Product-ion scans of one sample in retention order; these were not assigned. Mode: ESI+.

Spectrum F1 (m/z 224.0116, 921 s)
m/z: 197.106, 196.098, 195.084, 191.008, 189.243, 187.182, 184.016, 182.912, 181.992, 181.059, 178.963, 177.931, 176.959, 168.193, 167.113, 166.034, 165.018, 164.106, 163.081, 161.186, 149.055, 145.153, 143.121, 135.155
Abundance: 1, 1, 2, 2, 1, 3, 2, 100, 16, 6, 3, 3, 7, 1, 2, 2, 2, 2, 11, 1, 6, 3, 1, 2

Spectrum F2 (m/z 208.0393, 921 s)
m/z: 190.916, 188.987, 181.224, 179.018, 176.103, 173.807, 173.130, 171.145, 169.115, 167.937, 166.902, 165.989, 165.077, 164.065, 163.102, 161.977, 161.016, 158.899, 156.048, 154.191, 152.106, 151.137, 150.029, 149.151, 148.085, 147.075, 145.083, 143.171, 139.139, 133.177, 129.159, 127.091, 123.028, 121.119, 119.134, 107.019
Abundance: 3, 9, 5, 24, 3, 6, 3, 14, 3, 8, 100, 60, 10, 9, 5, 10, 63, 4, 3, 3, 4, 26, 6, 17, 7, 49, 19, 8, 14, 14, 2, 73, 12, 8, 5, 8

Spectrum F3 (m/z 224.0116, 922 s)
m/z: 200.945, 195.135, 189.916, 187.219, 183.938, 182.872, 181.992, 181.021, 180.131, 179.124, 178.095, 177.216, 167.064, 166.212, 165.125, 164.182, 163.188, 149.963, 149.122, 147.115, 139.181, 135.149, 133.046, 121.051
Abundance: 2, 3, 1, 3, 2, 100, 21, 5, 2, 2, 4, 4, 3, 1, 1, 3, 13, 2, 4, 1, 2, 4, 1, 2

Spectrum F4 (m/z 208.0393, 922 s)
m/z: 189.032, 181.162, 180.048, 178.923, 175.201, 174.196, 171.104, 166.939, 166.040, 164.955, 164.008, 163.141, 162.123, 160.965, 157.179, 151.160, 150.110, 148.972, 148.042, 147.129, 145.164, 144.056, 143.160, 142.188, 139.072, 135.155, 134.177, 133.059, 131.174, 127.128, 123.087, 119.021, 117.084, 110.975, 95.112, 81.109
Abundance: 2, 9, 11, 7, 11, 5, 13, 100, 87, 8, 7, 9, 12, 92, 5, 29, 9, 10, 4, 38, 15, 3, 11, 6, 15, 2, 2, 13, 8, 62, 13, 5, 3, 2, 2, 5

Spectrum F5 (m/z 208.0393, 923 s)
m/z: 190.188, 189.160, 187.049, 186.018, 180.083, 179.094, 176.062, 175.102, 174.173, 171.151, 169.215, 166.877, 166.042, 165.188, 163.007, 162.011, 161.146, 160.190, 156.096, 152.110, 151.029, 148.980, 146.869, 146.141, 144.997, 143.146, 137.056, 133.071, 127.078, 125.135, 120.115, 119.076, 108.981, 105.093, 89.117, 81.093
Abundance: 5, 3, 3, 5, 5, 10, 5, 3, 5, 17, 6, 100, 67, 18, 6, 15, 77, 3, 4, 8, 23, 27, 17, 4, 14, 5, 5, 22, 60, 5, 6, 7, 9, 4, 12, 4

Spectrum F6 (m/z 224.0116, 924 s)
m/z: 199.090, 197.095, 196.119, 195.166, 191.203, 183.926, 182.941, 181.921, 181.036, 178.170, 177.102, 175.029, 171.932, 167.076, 165.134, 164.086, 163.092, 161.166, 159.161, 153.134, 150.976, 149.128, 133.150, 125.160, 121.161, 107.097
Abundance: 1, 2, 2, 4, 2, 6, 100, 20, 4, 3, 9, 2, 1, 2, 3, 3, 10, 3, 2, 1, 1, 6, 1, 2, 2, 1

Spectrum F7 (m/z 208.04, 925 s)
m/z: 198.111, 189.122, 181.215, 179.118, 177.863, 175.116, 174.165, 172.134, 171.041, 166.887, 165.997, 165.141, 163.958, 163.141, 162.122, 161.048, 156.069, 152.160, 151.090, 149.085, 147.096, 146.088, 145.188, 143.070, 140.040, 137.915, 137.042, 133.110, 131.106, 127.945, 127.149, 123.154, 107.138, 98.132, 97.095, 95.134
Abundance: 1, 2, 3, 13, 9, 7, 10, 2, 8, 100, 75, 10, 6, 10, 12, 77, 2, 2, 17, 15, 53, 5, 13, 15, 7, 1, 2, 13, 5, 2, 73, 11, 2, 2, 4, 6

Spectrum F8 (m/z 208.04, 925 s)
m/z: 189.070, 181.197, 179.089, 174.204, 173.035, 172.188, 171.019, 167.964, 166.864, 165.988, 165.211, 164.200, 163.025, 161.021, 159.892, 157.121, 156.172, 151.184, 149.063, 148.015, 147.105, 144.177, 143.130, 139.067, 135.088, 134.180, 133.023, 131.105, 129.049, 127.067, 123.126, 117.071, 109.116, 95.097, 89.065, 81.083
Abundance: 8, 6, 12, 13, 6, 8, 16, 5, 100, 70, 9, 8, 4, 96, 8, 3, 3, 32, 12, 8, 50, 3, 4, 13, 4, 5, 20, 6, 6, 71, 16, 4, 5, 5, 6, 6

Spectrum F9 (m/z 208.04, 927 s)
m/z: 199.148, 180.162, 179.191, 175.030, 174.179, 173.175, 171.148, 166.874, 166.109, 163.948, 163.078, 162.033, 161.014, 158.039, 156.151, 153.115, 152.162, 147.085, 145.161, 139.069, 133.070, 129.055, 127.060, 124.979, 123.117, 119.134, 109.135, 94.024, 91.099, 89.119, 85.106, 80.999
Abundance: 2, 8, 7, 6, 18, 5, 13, 100, 98, 18, 11, 9, 96, 4, 3, 4, 7, 70, 22, 12, 14, 3, 75, 4, 17, 13, 5, 2, 2, 8, 3, 3

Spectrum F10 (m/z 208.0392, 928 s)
m/z: 184.061, 181.055, 180.110, 178.141, 175.203, 172.821, 171.217, 168.118, 166.947, 166.037, 165.153, 164.195, 162.997, 162.131, 161.052, 160.196, 158.906, 157.916, 156.134, 151.092, 150.142, 149.118, 148.077, 147.101, 145.097, 144.125, 143.117, 139.106, 135.075, 133.117, 131.032, 127.140, 123.075, 121.133, 119.148, 95.023
Abundance: 2, 4, 6, 7, 4, 2, 15, 3, 85, 68, 11, 6, 13, 7, 100, 3, 3, 3, 9, 23, 5, 16, 9, 64, 20, 2, 7, 13, 3, 14, 9, 58, 17, 5, 11, 4

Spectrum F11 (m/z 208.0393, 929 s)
m/z: 189.190, 180.894, 179.937, 178.944, 178.197, 175.985, 175.225, 174.150, 171.150, 166.824, 165.876, 165.030, 163.946, 163.048, 161.016, 152.093, 151.075, 149.134, 148.130, 147.140, 146.096, 143.187, 140.154, 139.131, 136.919, 131.981, 131.138, 129.131, 127.161, 119.132, 111.934, 111.005, 107.041, 104.965, 89.120, 69.060
Abundance: 3, 2, 8, 11, 4, 6, 6, 10, 32, 100, 42, 9, 13, 7, 73, 4, 20, 4, 13, 63, 3, 6, 5, 15, 9, 2, 6, 4, 55, 13, 2, 3, 5, 7, 8, 3

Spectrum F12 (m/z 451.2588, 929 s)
m/z: 433.324, 418.187, 417.301, 416.360, 415.282, 414.075, 410.888, 410.125, 409.152, 405.949, 405.056, 404.300, 392.301, 391.214, 388.173, 383.192, 374.266, 365.204, 364.124, 360.197, 347.122, 346.197, 341.179, 340.126, 332.357, 323.161, 322.191, 306.105, 304.926, 247.109, 246.158, 206.124, 204.207, 187.035, 186.163, 145.128
Abundance: 26, 21, 7, 6, 25, 5, 7, 33, 100, 4, 18, 7, 12, 46, 4, 4, 6, 7, 39, 5, 12, 82, 8, 45, 4, 8, 50, 7, 9, 13, 82, 5, 5, 13, 6, 4

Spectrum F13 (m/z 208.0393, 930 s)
m/z: 181.194, 178.974, 178.151, 174.904, 174.169, 172.129, 171.150, 166.816, 165.994, 165.159, 163.964, 162.996, 161.926, 161.069, 159.873, 157.091, 156.195, 153.077, 152.128, 151.117, 149.169, 147.144, 146.131, 144.166, 143.145, 135.086, 134.104, 133.100, 132.090, 131.055, 127.114, 123.126, 120.088, 106.997, 105.110, 102.076
Abundance: 6, 4, 11, 2, 9, 5, 25, 100, 50, 16, 3, 6, 7, 61, 4, 7, 9, 2, 5, 24, 9, 77, 11, 1, 8, 3, 2, 14, 3, 8, 46, 10, 3, 2, 22, 2

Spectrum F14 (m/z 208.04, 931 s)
m/z: 195.981, 189.186, 180.876, 179.143, 176.010, 174.845, 174.035, 171.085, 169.167, 166.897, 165.960, 165.034, 164.098, 163.104, 162.112, 161.081, 151.903, 151.067, 148.168, 147.086, 146.062, 145.094, 143.094, 138.963, 137.153, 133.173, 131.058, 129.127, 127.161, 125.065, 123.091, 121.112, 111.013, 107.043, 95.133, 93.091
Abundance: 2, 3, 2, 5, 2, 3, 9, 31, 3, 90, 35, 10, 5, 7, 7, 44, 4, 19, 8, 100, 9, 37, 5, 5, 3, 6, 7, 2, 40, 2, 13, 10, 2, 5, 5, 1

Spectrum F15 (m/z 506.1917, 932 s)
m/z: 470.219, 461.906, 460.952, 460.008, 459.092, 445.236, 444.051, 443.190, 418.138, 417.141, 416.165, 376.097, 306.988, 281.026
Abundance: 2, 87, 6, 1, 1, 2, 65, 5, 100, 7, 2, 5, 1, 3

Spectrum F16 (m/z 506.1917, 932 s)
m/z: 470.218, 462.019, 460.960, 459.983, 458.905, 445.289, 444.146, 443.068, 418.141, 416.995, 416.151, 402.087, 376.242, 361.064, 281.222
Abundance: 2, 86, 6, 2, 1, 1, 61, 4, 100, 2, 4, 2, 4, 1, 3

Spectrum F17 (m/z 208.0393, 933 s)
m/z: 180.913, 180.221, 179.072, 176.156, 174.062, 172.036, 167.824, 166.937, 166.064, 165.149, 164.190, 162.998, 161.929, 161.122, 159.152, 157.089, 156.099, 152.114, 151.162, 148.058, 147.126, 146.169, 145.088, 143.114, 141.148, 139.087, 137.929, 137.113, 135.038, 133.030, 131.130, 127.132, 120.074, 111.136, 109.125, 95.109
Abundance: 4, 3, 9, 3, 5, 2, 3, 63, 55, 9, 5, 10, 6, 55, 2, 6, 7, 6, 22, 10, 100, 5, 55, 3, 2, 6, 2, 2, 2, 12, 12, 42, 3, 3, 10, 2

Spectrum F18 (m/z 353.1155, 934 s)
m/z: 328.749, 325.048, 317.962, 317.107, 316.043, 312.913, 311.903, 310.913, 309.836, 308.867, 307.943, 307.038, 306.074, 304.961, 300.046, 299.114, 298.033, 293.294, 289.129, 288.266, 287.115, 284.043, 283.286, 279.920, 275.019, 271.015, 269.289, 263.143, 255.248, 247.168, 241.108, 226.995, 225.218, 217.121, 207.138, 165.179
Abundance: 2, 4, 4, 18, 8, 9, 100, 24, 4, 7, 2, 17, 3, 2, 2, 2, 5, 6, 4, 3, 5, 2, 3, 4, 2, 4, 2, 3, 7, 3, 2, 2, 3, 2, 2, 4

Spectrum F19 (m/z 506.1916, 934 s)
m/z: 470.188, 469.107, 462.042, 461.095, 459.144, 445.155, 444.114, 443.534, 442.951, 418.148, 417.110, 416.133, 402.152, 376.054, 361.109, 307.146, 281.144
Abundance: 2, 2, 82, 5, 1, 1, 57, 3, 3, 100, 4, 4, 1, 4, 2, 1, 2

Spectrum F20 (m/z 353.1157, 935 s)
m/z: 326.045, 325.127, 321.329, 318.096, 317.049, 316.124, 315.207, 313.067, 311.938, 311.043, 310.143, 309.131, 307.086, 305.933, 305.206, 300.121, 297.157, 294.185, 293.105, 292.287, 289.099, 287.032, 284.037, 283.119, 279.245, 261.191, 257.215, 255.067, 247.018, 245.207, 235.045, 226.921, 223.054, 219.188, 217.004, 215.257
Abundance: 3, 2, 1, 4, 10, 5, 2, 1, 100, 13, 3, 8, 8, 3, 3, 2, 2, 3, 2, 1, 3, 2, 2, 2, 3, 2, 1, 12, 5, 4, 1, 3, 2, 2, 3, 1

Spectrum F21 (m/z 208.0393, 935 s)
m/z: 189.023, 180.170, 179.182, 178.119, 175.214, 174.127, 171.092, 166.857, 165.978, 165.037, 163.008, 162.170, 161.040, 160.139, 158.053, 156.086, 154.039, 153.006, 151.981, 151.092, 148.157, 147.101, 145.067, 139.135, 138.072, 137.090, 136.139, 133.095, 131.019, 127.079, 121.088, 119.087, 117.042, 109.112, 105.062, 81.010
Abundance: 4, 6, 11, 7, 4, 8, 37, 88, 43, 11, 6, 5, 47, 3, 2, 11, 2, 6, 3, 33, 7, 100, 47, 8, 2, 3, 4, 21, 14, 43, 4, 32, 2, 3, 23, 3

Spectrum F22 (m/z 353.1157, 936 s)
m/z: 325.950, 324.957, 321.322, 319.918, 317.193, 316.083, 314.166, 311.929, 310.918, 309.996, 308.991, 307.199, 306.205, 305.085, 299.185, 297.967, 297.076, 295.210, 293.120, 287.194, 284.767, 282.954, 281.264, 278.984, 271.010, 270.073, 262.104, 261.203, 255.093, 223.066, 218.199, 216.980, 209.082, 207.234, 194.183, 157.021
Abundance: 1, 3, 2, 2, 11, 3, 1, 100, 9, 4, 4, 11, 5, 6, 2, 3, 2, 2, 4, 5, 2, 2, 2, 2, 2, 1, 2, 2, 11, 2, 2, 2, 1, 2, 2, 2

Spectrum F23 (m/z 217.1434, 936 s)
m/z: 189.233, 188.121, 187.079, 186.184, 184.895, 184.134, 182.857, 181.100, 175.816, 175.023, 174.079, 173.175, 171.114, 169.166, 163.070, 161.128, 160.196, 155.130, 153.108, 147.121, 145.002, 135.118, 123.102, 121.128, 119.040, 111.121, 107.132, 97.067, 95.118, 93.109, 85.066
Abundance: 3, 1, 7, 1, 2, 2, 1, 18, 17, 15, 1, 5, 5, 1, 27, 4, 2, 1, 92, 2, 14, 100, 2, 12, 4, 5, 7, 10, 7, 7, 5

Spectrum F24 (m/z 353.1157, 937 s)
m/z: 330.918, 326.031, 325.022, 323.388, 322.083, 319.162, 317.141, 316.239, 313.051, 311.975, 311.012, 310.109, 308.928, 307.149, 306.022, 305.153, 299.038, 297.236, 295.192, 293.236, 287.147, 284.011, 277.134, 275.178, 272.959, 271.933, 271.157, 261.076, 255.067, 253.127, 237.255, 231.028, 229.979, 227.099, 223.248, 216.911
Abundance: 2, 2, 2, 7, 2, 2, 15, 4, 4, 100, 13, 3, 6, 15, 10, 5, 2, 3, 6, 6, 3, 5, 2, 2, 3, 5, 2, 3, 13, 2, 2, 2, 2, 2, 5, 2

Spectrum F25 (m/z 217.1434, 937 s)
m/z: 189.115, 188.145, 187.069, 185.087, 182.111, 181.082, 176.883, 174.971, 171.089, 163.065, 161.081, 155.200, 153.126, 147.092, 145.163, 143.071, 135.072, 133.046, 131.034, 125.071, 123.117, 121.147, 109.099, 95.095, 81.113
Abundance: 3, 1, 5, 2, 1, 19, 6, 16, 7, 32, 2, 2, 90, 1, 12, 1, 100, 2, 2, 3, 2, 10, 3, 6, 9

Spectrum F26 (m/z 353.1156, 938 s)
m/z: 325.262, 323.954, 323.268, 321.177, 317.974, 317.152, 316.039, 313.992, 313.056, 311.912, 311.030, 310.026, 309.111, 308.252, 307.115, 305.939, 304.951, 299.285, 298.122, 295.201, 293.245, 291.260, 289.998, 289.100, 288.338, 287.149, 284.884, 284.174, 279.151, 271.128, 255.169, 244.208, 227.152, 223.254, 216.896, 149.179
Abundance: 6, 4, 5, 3, 5, 10, 7, 4, 4, 100, 23, 9, 22, 5, 21, 7, 6, 10, 5, 6, 4, 4, 5, 6, 4, 13, 5, 3, 7, 8, 15, 5, 8, 4, 4, 4

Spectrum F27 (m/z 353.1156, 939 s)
m/z: 326.176, 325.214, 323.198, 318.274, 317.118, 315.790, 313.056, 311.935, 310.860, 310.175, 309.050, 307.376, 306.803, 306.127, 305.118, 299.124, 297.140, 295.256, 294.060, 292.862, 291.886, 289.014, 287.007, 285.071, 280.087, 273.135, 272.008, 271.068, 261.157, 255.139, 247.101, 239.115, 217.001, 210.134, 199.867, 162.960
Abundance: 6, 6, 12, 4, 18, 5, 6, 100, 19, 6, 20, 5, 10, 9, 9, 11, 4, 4, 6, 9, 3, 5, 15, 4, 4, 6, 3, 4, 13, 15, 3, 4, 8, 4, 3, 4

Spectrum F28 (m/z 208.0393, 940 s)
m/z: 189.115, 181.044, 180.137, 178.054, 175.965, 175.172, 171.136, 168.199, 166.902, 166.097, 165.022, 161.916, 161.015, 157.207, 156.113, 153.068, 152.192, 151.058, 149.133, 148.160, 147.157, 145.190, 143.190, 139.100, 133.055, 127.120, 123.120, 121.092, 119.040, 117.150, 115.013, 112.062, 105.146, 95.114, 89.105, 83.119
Abundance: 5, 4, 6, 4, 3, 5, 15, 4, 100, 93, 13, 6, 68, 3, 11, 9, 3, 27, 20, 8, 49, 26, 7, 8, 9, 57, 17, 9, 6, 4, 5, 8, 7, 5, 10, 5

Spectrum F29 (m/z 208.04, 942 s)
m/z: 189.770, 183.984, 178.793, 175.923, 174.065, 172.160, 167.894, 166.919, 165.965, 165.077, 163.958, 163.154, 162.134, 161.031, 159.109, 156.085, 154.178, 151.153, 148.092, 147.132, 145.994, 145.169, 143.184, 139.997, 139.058, 137.101, 136.147, 134.086, 133.006, 131.125, 127.171, 123.167, 121.095, 111.116, 89.053, 83.110
Abundance: 3, 3, 11, 7, 11, 3, 4, 100, 48, 14, 2, 9, 3, 47, 2, 3, 3, 19, 7, 49, 6, 11, 5, 2, 9, 4, 3, 2, 13, 3, 50, 6, 5, 5, 5, 3

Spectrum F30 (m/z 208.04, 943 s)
m/z: 179.783, 179.154, 177.910, 177.052, 176.202, 175.000, 174.190, 172.887, 172.184, 171.133, 166.887, 166.040, 165.097, 163.040, 162.014, 161.087, 160.203, 156.161, 151.140, 148.144, 146.034, 145.165, 143.182, 140.069, 131.125, 127.158, 123.137, 121.098, 109.111, 81.035
Abundance: 3, 6, 13, 3, 2, 5, 10, 3, 6, 17, 100, 53, 16, 8, 5, 54, 4, 11, 27, 6, 4, 9, 4, 2, 6, 43, 12, 7, 2, 4

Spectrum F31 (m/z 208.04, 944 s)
m/z: 189.141, 183.988, 180.204, 179.080, 175.141, 174.211, 171.168, 166.927, 166.068, 165.047, 163.010, 162.179, 160.991, 157.205, 156.157, 152.174, 151.087, 149.178, 148.170, 147.078, 145.158, 143.116, 139.112, 137.168, 135.972, 133.036, 132.126, 127.120, 123.056, 120.077, 111.067, 107.095, 104.981, 101.105, 88.963, 83.086
Abundance: 4, 3, 11, 7, 6, 10, 26, 100, 55, 10, 14, 14, 54, 10, 10, 4, 23, 11, 7, 53, 9, 6, 7, 3, 4, 15, 2, 43, 14, 3, 3, 6, 4, 2, 4, 3

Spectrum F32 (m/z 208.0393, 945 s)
m/z: 181.069, 180.101, 179.066, 174.125, 172.112, 171.144, 168.051, 166.854, 166.033, 165.100, 163.200, 161.938, 161.026, 157.077, 156.187, 152.952, 152.097, 151.045, 149.147, 148.117, 147.091, 145.176, 143.108, 141.115, 139.168, 137.161, 135.038, 130.947, 124.999, 123.123, 121.037, 119.136, 112.046, 109.040, 107.104, 101.079
Abundance: 9, 5, 10, 12, 5, 20, 4, 100, 54, 20, 4, 10, 64, 2, 12, 2, 6, 16, 10, 17, 84, 18, 5, 3, 12, 4, 9, 8, 3, 18, 6, 14, 2, 6, 4, 4

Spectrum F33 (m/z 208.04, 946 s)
m/z: 189.036, 187.202, 180.925, 177.161, 176.050, 174.112, 171.136, 168.010, 166.948, 166.116, 165.139, 164.160, 160.975, 159.198, 158.181, 157.141, 156.029, 153.143, 152.109, 150.971, 149.022, 148.150, 147.024, 146.109, 145.176, 139.156, 137.104, 133.044, 131.141, 127.125, 123.933, 123.064, 121.019, 111.117, 95.025, 85.073
Abundance: 4, 2, 4, 3, 3, 4, 19, 1, 100, 75, 27, 2, 53, 3, 2, 3, 6, 3, 2, 22, 11, 7, 45, 7, 14, 11, 3, 8, 10, 37, 4, 27, 3, 2, 4, 3

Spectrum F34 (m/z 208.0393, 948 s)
m/z: 183.947, 181.005, 179.152, 178.026, 177.039, 176.214, 174.878, 174.008, 171.215, 166.909, 166.012, 165.099, 163.922, 162.172, 161.047, 159.117, 156.164, 152.806, 151.096, 149.180, 147.151, 143.172, 138.998, 137.097, 134.116, 133.110, 132.132, 125.996, 124.152, 111.116, 103.116, 95.008, 93.063, 91.057, 88.988, 67.086
Abundance: 1, 4, 6, 11, 2, 3, 7, 5, 12, 100, 42, 18, 2, 8, 67, 4, 19, 2, 22, 17, 60, 4, 12, 4, 6, 20, 3, 2, 4, 3, 1, 6, 1, 2, 5, 1

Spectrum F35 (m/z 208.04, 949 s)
m/z: 185.824, 184.199, 180.148, 179.223, 177.875, 176.830, 174.066, 171.016, 167.988, 166.847, 166.016, 164.886, 162.891, 162.084, 161.073, 160.090, 159.134, 157.141, 152.865, 151.975, 151.140, 147.110, 145.145, 143.123, 138.991, 138.012, 137.174, 135.060, 133.909, 131.111, 123.111, 105.106, 99.055, 95.093, 91.031, 85.094
Abundance: 2, 4, 5, 3, 12, 2, 9, 26, 2, 100, 46, 15, 4, 11, 60, 4, 3, 3, 3, 5, 16, 26, 11, 4, 14, 3, 4, 3, 3, 10, 15, 5, 3, 5, 2, 2

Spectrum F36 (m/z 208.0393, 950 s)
m/z: 188.963, 181.111, 180.140, 178.807, 178.035, 177.193, 175.210, 174.191, 171.088, 169.161, 168.163, 166.929, 166.159, 165.017, 164.089, 163.181, 162.112, 161.065, 159.116, 158.191, 156.072, 152.063, 151.082, 148.103, 147.084, 145.126, 139.181, 133.030, 131.014, 127.165, 123.107, 121.136, 119.100, 117.145, 109.098, 78.934
Abundance: 4, 4, 12, 17, 5, 7, 4, 6, 19, 2, 12, 100, 73, 28, 3, 10, 9, 57, 4, 8, 5, 3, 26, 6, 63, 24, 11, 25, 6, 61, 21, 14, 4, 7, 6, 2

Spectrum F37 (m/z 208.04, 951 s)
m/z: 189.027, 182.007, 181.007, 180.169, 179.207, 177.039, 174.026, 172.200, 171.021, 167.870, 166.885, 165.984, 165.168, 164.141, 163.029, 161.983, 161.135, 160.162, 157.047, 155.989, 152.176, 151.093, 149.077, 147.183, 143.100, 137.968, 133.049, 127.056, 126.033, 124.083, 123.065, 121.113, 119.156, 117.154, 109.009
Abundance: 3, 2, 6, 2, 8, 4, 7, 5, 9, 6, 100, 64, 20, 7, 12, 6, 61, 3, 3, 7, 5, 28, 6, 64, 9, 3, 18, 74, 4, 2, 13, 5, 9, 3, 6

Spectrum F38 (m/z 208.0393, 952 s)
m/z: 180.014, 179.038, 178.150, 176.000, 175.211, 170.204, 168.017, 166.970, 166.014, 165.040, 163.968, 163.164, 162.107, 160.990, 159.031, 158.160, 155.199, 151.157, 149.140, 147.160, 146.188, 145.166, 143.140, 142.107, 140.133, 139.106, 136.146, 131.177, 127.155, 126.032, 125.007, 121.017, 119.152, 109.106, 89.107, 83.106
Abundance: 7, 7, 3, 3, 5, 2, 3, 100, 69, 18, 4, 10, 6, 62, 3, 2, 3, 16, 11, 58, 5, 16, 10, 3, 3, 22, 3, 14, 64, 3, 5, 7, 11, 3, 4, 4

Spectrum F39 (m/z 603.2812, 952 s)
m/z: 556.969, 316.127, 315.117, 313.182, 297.016, 289.077, 271.954, 271.061, 269.237, 255.177, 253.217
Abundance: 2, 8, 100, 1, 3, 13, 1, 15, 1, 4, 2

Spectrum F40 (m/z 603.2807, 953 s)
m/z: 567.237, 556.921, 316.074, 315.153, 297.210, 289.180, 271.150, 269.153, 255.078, 253.060
Abundance: 1, 1, 7, 100, 4, 13, 15, 2, 5, 2

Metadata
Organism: Thalassiosira pseudonana
Mass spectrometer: Thermo Scientific LTQ FT Ultra
Preparation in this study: Extracts reconstituted in 90:10 water:acetonitrile; reverse-phase Synergi Fusion-RP column; LTQ FT Ultra, ESI positive, m/z 100-1000.
Sample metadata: extract: 90:10 water:acetonitrile; method: reverse phase LC, LTQ FT Ultra, ESI positive
Data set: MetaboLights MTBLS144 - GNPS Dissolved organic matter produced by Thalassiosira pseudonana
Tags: Thalassiosira pseudonana
Repository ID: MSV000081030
